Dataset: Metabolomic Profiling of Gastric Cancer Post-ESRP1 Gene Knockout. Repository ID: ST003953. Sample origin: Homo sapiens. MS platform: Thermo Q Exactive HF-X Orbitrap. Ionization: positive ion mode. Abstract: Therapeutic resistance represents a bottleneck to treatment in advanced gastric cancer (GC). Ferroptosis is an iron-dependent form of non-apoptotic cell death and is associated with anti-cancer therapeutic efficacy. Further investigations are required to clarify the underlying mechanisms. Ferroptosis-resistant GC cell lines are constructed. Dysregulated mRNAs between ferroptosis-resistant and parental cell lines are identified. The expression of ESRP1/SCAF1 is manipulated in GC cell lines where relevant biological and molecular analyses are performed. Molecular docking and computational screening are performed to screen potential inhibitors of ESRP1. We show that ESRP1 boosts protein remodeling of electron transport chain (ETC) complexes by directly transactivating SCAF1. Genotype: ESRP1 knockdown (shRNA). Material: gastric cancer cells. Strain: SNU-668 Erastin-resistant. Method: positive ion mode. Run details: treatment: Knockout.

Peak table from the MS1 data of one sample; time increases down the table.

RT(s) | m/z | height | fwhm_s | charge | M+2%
211 | 346.1966 | 3.0e6 | 4 | 1 | -
211 | 219.1126 | 1.1e6 | 3 | - | -
211 | 187.1076 | 1.0e6 | 4 | - | -
211 | 209.1646 | 1.0e6 | 8 | - | -
211 | 202.0859 | 8.3e5 | 3 | - | -
212 | 322.2482 | 7.5e6 | 6 | 1 | -
212 | 385.3164 | 6.9e6 | 6 | 1 | -
212 | 408.2333 | 1.2e6 | 6 | - | -
212 | 357.2850 | 1.1e6 | 6 | - | -
212 | 202.1312 | 2.0e6 | 4 | 2 | -
212 | 458.2419 | 1.1e6 | 2 | 2 | -
213 | 378.2144 | 2.8e6 | 6 | - | -
213 | 398.2046 | 2.4e6 | 6 | 1 | 46
213 | 476.3054 | 1.3e6 | 3 | - | -
213 | 170.0627 | 7.7e5 | 2 | - | -
213 | 83.5364 | 8.4e6 | 14 | - | -
215 | 322.1753 | 7.6e5 | 4 | - | -
215 | 84.0676 | 1.5e6 | 3 | - | -
216 | 132.1019 | 1.1e7 | 3 | - | -
216 | 88.0761 | 6.8e6 | 12 | - | -
216 | 214.0626 | 4.6e6 | 3 | 1 | 26
216 | 245.1855 | 1.5e6 | 3 | - | -
217 | 102.1280 | 1.3e7 | 33 | - | -
217 | 101.0600 | 7.6e5 | 37 | - | -
217 | 74.0328 | 2.0e6 | 6 | - | -
217 | 102.0917 | 1.2e7 | 12 | - | -
217 | 335.1052 | 1.2e7 | 3 | 1 | -
217 | 103.1120 | 8.8e6 | 8 | - | -
218 | 85.0847 | 1.4e7 | 3 | - | -
218 | 100.0247 | 9.4e6 | 5 | - | -
218 | 95.0442 | 6.9e6 | 8 | - | -
218 | 146.0297 | 1.7e6 | 89 | - | -
218 | 114.0735 | 9.3e6 | 9 | 1 | -
218 | 83.5364 | 8.3e6 | 3 | - | -
219 | 132.1019 | 1.1e7 | 11 | - | -
219 | 639.8559 | 1.4e6 | 3 | 2 | -
220 | 91.0577 | 2.8e6 | 17 | - | -
221 | 74.0328 | 2.2e6 | 8 | - | -
221 | 82.0143 | 8.8e6 | 17 | - | -
221 | 83.5364 | 8.7e6 | 4 | - | -
221 | 95.0442 | 6.8e6 | 2 | - | -
222 | 100.0247 | 1.0e7 | 3 | 1 | -
222 | 243.1336 | 1.0e6 | 4 | - | -
222 | 104.0612 | 9.5e5 | 7 | - | -
222 | 437.8631 | 1.3e6 | 4 | - | -
223 | 264.1589 | 1.1e6 | 2 | - | -
223 | 103.1120 | 7.4e6 | 4 | - | -
223 | 88.0761 | 6.5e6 | 7 | - | -
224 | 102.0917 | 1.1e7 | 4 | - | -
224 | 506.5817 | 8.6e5 | 5 | 3 | -
225 | 100.0247 | 1.0e7 | 6 | - | -
225 | 103.1120 | 7.8e6 | 4 | - | -
225 | 81.0704 | 3.0e6 | 22 | - | -
225 | 626.9019 | 9.2e5 | 3 | - | -
225 | 438.1977 | 9.1e5 | 4 | - | -
225 | 464.2505 | 9.0e5 | 4 | 2 | -
226 | 777.8842 | 6.7e6 | 8 | 2 | -
226 | 777.6335 | 5.7e6 | 6 | 2 | -
226 | 85.1016 | 2.1e6 | 42 | - | -
227 | 88.1125 | 5.6e6 | 59 | - | -
227 | 783.1256 | 1.2e6 | 3 | 2 | -
227 | 417.2329 | 8.2e5 | 4 | - | -
227 | 84.0954 | 2.1e6 | 12 | - | -
227 | 467.3218 | 1.5e6 | 4 | - | -
227 | 281.0948 | 1.3e6 | 3 | - | -
227 | 530.2608 | 9.0e5 | 4 | 3 | -
227 | 1036.5094 | 7.8e5 | 4 | 3 | -
228 | 783.3763 | 1.3e6 | 7 | 2 | -
228 | 753.3287 | 8.7e5 | 2 | - | -
228 | 132.1019 | 9.7e6 | 3 | - | -
228 | 84.0777 | 1.3e6 | 2 | - | -
230 | 564.3576 | 8.8e5 | 3 | - | -
230 | 114.0735 | 8.9e6 | 8 | 1 | -
230 | 95.0442 | 7.8e6 | 5 | - | -
231 | 94.0654 | 1.0e6 | 3 | - | -
232 | 82.0143 | 9.0e6 | 4 | - | -
232 | 103.1120 | 8.4e6 | 5 | - | -
232 | 125.0379 | 2.5e6 | 46 | - | -
232 | 86.0969 | 3.7e6 | 30 | - | -
232 | 86.0605 | 7.7e5 | 34 | - | -
232 | 102.0918 | 1.0e7 | 2 | - | -
232 | 759.1730 | 2.5e6 | 7 | - | -
232 | 74.0328 | 2.3e6 | 12 | - | -
232 | 742.6303 | 8.2e5 | 15 | - | -
233 | 759.3719 | 1.3e6 | 10 | - | -
233 | 947.9632 | 9.0e5 | 5 | 2 | -
233 | 759.5720 | 8.6e5 | 6 | - | -
234 | 82.0143 | 8.1e6 | 3 | - | -
234 | 593.7039 | 1.5e6 | 3 | - | -
234 | 742.1299 | 1.1e6 | 12 | - | -
234 | 953.7049 | 9.9e5 | 7 | - | -
234 | 132.1019 | 1.0e7 | 5 | - | -
234 | 758.9721 | 2.2e6 | 9 | - | -
234 | 84.0670 | 2.0e6 | 3 | - | -
234 | 758.7718 | 1.9e6 | 9 | - | -
234 | 948.7148 | 1.5e6 | 11 | - | -
234 | 495.0889 | 8.5e5 | 4 | 3 | -
235 | 102.0919 | 1.0e7 | 3 | - | -
235 | 695.0383 | 8.7e5 | 3 | 3 | -
236 | 494.9214 | 1.0e6 | 6 | - | -
